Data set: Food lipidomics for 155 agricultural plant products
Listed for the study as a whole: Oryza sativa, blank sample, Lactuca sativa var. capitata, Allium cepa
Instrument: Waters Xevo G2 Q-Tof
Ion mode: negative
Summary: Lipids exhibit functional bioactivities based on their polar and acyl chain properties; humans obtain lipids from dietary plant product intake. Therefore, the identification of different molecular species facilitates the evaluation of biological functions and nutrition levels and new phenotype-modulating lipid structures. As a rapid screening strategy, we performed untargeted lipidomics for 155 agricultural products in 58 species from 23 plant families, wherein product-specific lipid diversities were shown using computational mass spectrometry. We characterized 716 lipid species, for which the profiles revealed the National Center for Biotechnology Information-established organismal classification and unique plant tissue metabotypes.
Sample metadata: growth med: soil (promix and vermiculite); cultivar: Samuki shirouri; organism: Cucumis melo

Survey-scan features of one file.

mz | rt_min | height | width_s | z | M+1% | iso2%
261.8934 | 0.86 | 4.7e2 | 3 | - | - | -
160.8408 | 0.87 | 3.5e2 | 4 | - | - | -
162.8362 | 0.87 | 3.4e2 | 1 | - | - | -
206.9695 | 0.87 | 3.9e2 | 1 | - | - | -
210.9532 | 0.88 | 2.9e2 | 1 | - | - | -
137.0045 | 0.88 | 2.6e2 | 1 | - | - | -
121.0411 | 0.88 | 2.1e2 | 2 | - | - | -
199.8060 | 0.88 | 4.4e2 | 3 | - | - | -
178.9799 | 0.88 | 2.5e2 | 3 | - | - | -
261.8979 | 0.89 | 3.7e2 | 2 | - | - | -
127.8751 | 0.89 | 3.4e2 | 2 | - | - | -
144.8828 | 0.89 | 2.3e2 | 1 | - | - | -
243.9016 | 0.90 | 2.8e2 | 2 | - | - | -
121.0463 | 0.90 | 2.7e2 | 1 | - | - | -
101.9364 | 0.90 | 2.4e2 | 2 | - | - | -
162.8399 | 0.91 | 2.4e2 | 2 | - | - | -
220.8455 | 0.91 | 2.4e2 | 2 | - | - | -
261.8916 | 0.92 | 4.3e2 | 5 | - | - | -
134.8631 | 0.92 | 3.2e2 | 2 | - | - | -
341.0862 | 0.93 | 3.0e2 | 3 | - | - | -
303.9395 | 0.93 | 3.5e2 | 2 | - | - | -
210.9508 | 0.93 | 2.4e2 | 2 | - | - | -
121.0388 | 0.95 | 1.9e2 | 3 | - | - | -
180.8391 | 0.96 | 6.3e2 | 4 | - | - | -
257.8152 | 0.96 | 4.4e2 | 2 | - | - | -
127.8683 | 0.96 | 2.1e2 | 4 | - | - | -
107.0252 | 0.96 | 2.2e2 | 2 | - | - | -
187.8627 | 0.96 | 2.1e2 | 2 | - | - | -
223.8391 | 0.96 | 2.1e2 | 5 | - | - | -
146.9649 | 0.97 | 3.0e2 | 3 | - | - | -
116.9273 | 0.97 | 2.1e2 | 3 | - | - | -
178.9777 | 0.97 | 3.0e2 | 2 | - | - | -
299.8724 | 0.97 | 2.4e2 | 3 | - | - | -
503.1209 | 0.98 | 3.2e2 | 5 | - | - | -
206.9730 | 0.98 | 3.0e2 | 3 | - | - | -
341.0503 | 0.98 | 2.3e2 | 2 | - | - | -
162.8383 | 0.99 | 3.2e2 | 4 | - | - | -
134.0369 | 0.99 | 2.8e2 | 3 | - | - | -
109.0402 | 1.00 | 6.9e2 | 4 | - | - | -
341.0917 | 1.00 | 2.4e2 | 4 | - | - | -
142.8844 | 1.00 | 2.0e2 | 3 | - | - | -
180.8418 | 1.01 | 6.0e2 | 4 | - | - | -
305.9386 | 1.01 | 3.9e2 | 2 | - | - | -
160.8407 | 1.01 | 3.1e2 | 2 | - | - | -
303.9357 | 1.01 | 2.9e2 | 3 | - | - | -
320.7159 | 1.01 | 4.5e2 | 2 | - | - | -
199.8058 | 1.01 | 4.3e2 | 3 | - | - | -
299.8688 | 1.01 | 2.3e2 | 2 | - | - | -
320.7227 | 1.02 | 5.3e2 | 2 | - | - | -
100.9355 | 1.02 | 5.8e2 | 3 | - | - | -
263.8902 | 1.02 | 3.2e2 | 2 | - | - | -
210.9456 | 1.02 | 2.1e2 | 3 | - | - | -
263.8971 | 1.03 | 2.5e2 | 2 | - | - | -
199.8100 | 1.04 | 3.3e2 | 3 | - | - | -
210.9509 | 1.04 | 2.8e2 | 1 | - | - | -
130.0406 | 1.05 | 2.0e2 | 9 | - | - | -
255.8240 | 1.05 | 5.1e2 | 2 | - | - | -
144.9226 | 1.05 | 3.0e2 | 3 | - | - | -
180.8382 | 1.05 | 6.0e2 | 2 | - | - | -
257.8218 | 1.06 | 5.9e2 | 4 | - | - | -
259.8157 | 1.06 | 3.3e2 | 2 | - | - | -
223.8420 | 1.06 | 3.1e2 | 4 | - | - | -
263.8879 | 1.06 | 2.2e2 | 1 | - | - | -
100.9362 | 1.07 | 6.0e2 | 2 | - | - | -
299.8619 | 1.07 | 3.5e2 | 3 | - | - | -
245.8935 | 1.07 | 3.0e2 | 1 | - | - | -
187.8625 | 1.07 | 2.6e2 | 2 | - | - | -
123.0548 | 1.07 | 2.6e2 | 6 | - | - | -
182.8385 | 1.07 | 2.9e2 | 2 | - | - | -
121.0369 | 1.07 | 2.0e2 | 1 | - | - | -
162.8378 | 1.08 | 3.8e2 | 2 | - | - | -
322.7173 | 1.08 | 3.3e2 | 6 | - | - | -
297.8698 | 1.08 | 3.1e2 | 2 | - | - | -
107.0268 | 1.09 | 3.0e2 | 2 | - | - | -
303.9428 | 1.09 | 3.0e2 | 2 | - | - | -
243.8975 | 1.09 | 6.5e2 | 1 | - | - | -
199.8053 | 1.09 | 4.6e2 | 4 | - | - | -
169.8755 | 1.09 | 3.0e2 | 1 | - | - | -
320.7226 | 1.09 | 2.8e2 | 1 | - | - | -
141.8689 | 1.10 | 2.3e2 | 2 | - | - | -
137.0104 | 1.10 | 3.2e2 | 2 | - | - | -
144.9239 | 1.10 | 2.4e2 | 1 | - | - | -
318.7197 | 1.11 | 3.1e2 | 1 | - | - | -
144.8835 | 1.11 | 3.3e2 | 3 | - | - | -
101.9356 | 1.11 | 2.2e2 | 2 | - | - | -
142.8828 | 1.12 | 4.6e2 | 2 | - | - | -
110.0361 | 1.12 | 2.7e2 | 2 | - | - | -
243.8991 | 1.12 | 2.6e2 | 2 | - | - | -
255.8231 | 1.13 | 5.8e2 | 4 | - | - | -
503.1231 | 1.13 | 3.3e2 | 2 | - | - | -
162.8421 | 1.13 | 3.1e2 | 3 | - | - | -
223.8390 | 1.13 | 2.2e2 | 4 | - | - | -
137.0098 | 1.13 | 3.4e2 | 2 | - | - | -
125.8739 | 1.13 | 2.2e2 | 3 | - | - | -
255.8197 | 1.14 | 5.9e2 | 2 | - | - | -
158.9747 | 1.14 | 3.2e2 | 4 | - | - | -
259.8189 | 1.14 | 2.2e2 | 1 | - | - | -
189.8600 | 1.14 | 2.0e2 | 3 | - | - | -
263.8861 | 1.15 | 3.2e2 | 3 | - | - | -
263.8912 | 1.15 | 3.1e2 | 3 | - | - | -
